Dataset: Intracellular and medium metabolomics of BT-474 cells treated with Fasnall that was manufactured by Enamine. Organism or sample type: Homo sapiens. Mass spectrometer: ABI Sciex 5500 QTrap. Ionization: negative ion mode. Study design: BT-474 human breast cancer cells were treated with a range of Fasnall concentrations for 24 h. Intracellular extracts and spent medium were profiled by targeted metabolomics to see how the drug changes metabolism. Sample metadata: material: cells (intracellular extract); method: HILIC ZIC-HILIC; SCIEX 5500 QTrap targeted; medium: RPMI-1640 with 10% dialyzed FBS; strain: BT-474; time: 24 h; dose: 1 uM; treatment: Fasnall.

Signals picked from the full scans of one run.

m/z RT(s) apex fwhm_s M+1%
408.011 294 1.4e4 4 -
408.011 296 2.1e4 3 -
78.960 297 3.6e5 4 -
408.011 301 2.3e4 8 -
78.960 302 3.2e5 6 -
78.960 305 1.2e5 4 -
408.011 305 2.4e3 4 -
408.011 306 3.8e3 5 -
408.011 308 2.9e3 7 -
78.960 312 6.8e3 4 -
87.009 315 1.4e5 21 -
78.960 319 1.4e3 7 -
408.011 320 1.3e3 7 -
78.960 321 6.0e3 5 -
78.960 323 4.7e3 4 -
78.960 325 1.3e4 3 -
78.960 326 1.9e4 4 -
408.011 328 1.5e4 4 -
78.960 329 5.7e4 5 -
78.960 330 8.4e4 5 -
78.960 331 1.2e5 4 -
408.011 331 4.9e4 6 -
78.960 333 2.1e5 3 -
78.960 334 2.1e5 3 -
408.011 334 7.7e4 5 -
78.960 336 2.2e5 4 -
78.960 337 1.9e5 4 -
99.009 338 1.1e3 5 -
79.957 338 1.0e3 14 -
78.960 339 1.3e5 5 -
408.011 339 6.8e4 5 -
78.960 344 3.0e4 4 -
408.011 348 4.1e3 6 -
78.960 349 8.0e3 3 -
408.011 349 4.4e3 4 -
408.011 351 3.0e3 4 -
408.011 353 3.0e3 4 -
78.960 354 6.6e3 3 -
120.012 355 5.0e4 20 -
78.960 356 2.1e3 5 -
408.011 357 2.1e3 5 -
78.960 360 3.9e3 5 -
408.011 361 2.7e3 5 -
79.957 362 2.2e3 8 -
78.960 363 2.5e4 5 -
78.960 365 5.2e4 6 -
272.900 366 7.5e5 10 -
408.011 366 4.3e3 5 -
78.960 367 5.9e4 10 -
78.960 368 5.9e4 4 -
408.011 368 9.9e3 5 -
408.011 370 5.6e3 11 -
408.011 375 4.3e4 6 -
87.009 375 2.3e4 14 -
88.040 376 4.2e6 8 -
78.960 376 1.5e5 6 -
408.011 377 7.7e4 5 -
88.040 378 4.4e6 6 -
78.960 378 2.1e5 5 -
78.960 381 2.7e5 4 -
408.011 381 8.3e4 6 -
128.035 382 5.6e6 11 -
88.040 382 3.1e6 4 -
102.056 383 1.1e7 11 -
408.011 383 1.0e5 5 -
78.960 384 2.2e5 5 -
408.011 387 5.8e4 5 -
79.957 388 1.1e7 11 -
78.960 388 1.3e5 5 -
78.960 390 3.6e4 7 -
99.009 390 2.0e3 8 -
78.960 391 2.0e4 5 -
408.011 391 1.3e4 5 -
88.040 397 4.4e6 9 -
115.004 397 1.3e6 7 -
408.011 397 3.9e3 8 -
88.040 400 3.8e6 9 -
115.004 401 1.0e6 5 -
78.960 402 1.1e3 14 -
115.004 403 5.7e5 5 -
78.960 403 2.8e3 8 -
408.011 403 2.5e3 8 -
120.012 406 2.1e4 16 -
78.960 406 3.2e3 8 -
74.007 406 1.1e3 7 -
73.033 412 3.2e5 11 -
408.011 412 8.2e2 5 -
99.009 413 3.6e4 11 -
272.900 415 1.9e3 14 -
88.040 416 2.2e5 5 -
78.960 416 3.0e3 17 -
408.011 416 1.9e3 7 -
88.040 417 2.5e5 5 -
71.014 418 3.6e4 5 -
78.960 418 2.2e3 5 -
78.960 428 3.1e3 5 -
272.900 430 7.9e2 5 -
120.012 431 1.2e5 9 -
74.007 431 3.7e4 9 -
78.960 433 4.5e3 11 -
